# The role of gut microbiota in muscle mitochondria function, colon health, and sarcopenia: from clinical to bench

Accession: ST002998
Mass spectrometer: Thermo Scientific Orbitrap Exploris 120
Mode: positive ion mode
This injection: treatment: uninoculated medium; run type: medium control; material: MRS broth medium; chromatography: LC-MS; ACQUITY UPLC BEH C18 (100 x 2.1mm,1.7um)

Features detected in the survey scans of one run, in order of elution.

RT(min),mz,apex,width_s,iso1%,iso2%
2.10,707.4,6.3e5,7,-,-
2.11,129.1,4.9e6,4,-,-
2.11,181.1,2.2e6,3,10,23
2.11,769.2,1.3e6,5,-,-
2.11,733.5,1.3e6,4,-,-
2.11,733.1,1.0e6,5,41,-
2.11,744.1,9.6e5,15,40,-
2.11,773.2,7.1e5,7,-,-
2.11,830.2,6.4e5,5,-,-
2.12,559.1,7.4e6,4,-,-
2.12,585.9,5.4e6,3,-,-
2.12,783.5,3.6e6,5,-,-
2.12,307.0,3.4e6,5,-,-
2.12,811.2,2.7e6,9,-,-
2.12,768.8,2.6e6,4,-,-
2.12,796.8,2.6e6,10,-,-
2.12,811.8,2.2e6,12,-,-
2.12,302.2,2.0e6,5,-,-
2.12,239.1,2.0e6,3,-,-
2.12,768.5,1.8e6,6,36,-
2.12,237.1,1.8e6,3,-,-
2.12,614.4,1.7e6,6,33,-
2.12,397.2,1.5e6,3,-,-
2.12,614.9,1.2e6,5,-,-
2.12,572.8,1.1e6,8,-,-
2.12,569.4,9.8e5,6,-,-
2.12,1063.6,9.7e5,8,29,-
2.12,733.8,8.5e5,6,-,-
2.12,830.5,8.1e5,5,-,-
2.12,324.2,8.0e5,6,-,-
2.12,870.5,8.0e5,4,-,-
2.12,565.3,7.9e5,9,-,-
2.12,787.8,7.9e5,8,-,-
2.12,863.3,6.9e5,9,-,-
2.12,1067.6,6.1e5,9,-,-
2.12,620.9,6.1e5,11,-,-
2.12,786.8,6.0e5,9,-,-
2.12,1166.2,6.0e5,5,-,-
2.12,149.1,6.0e5,6,-,-
2.12,573.3,5.4e5,10,-,-
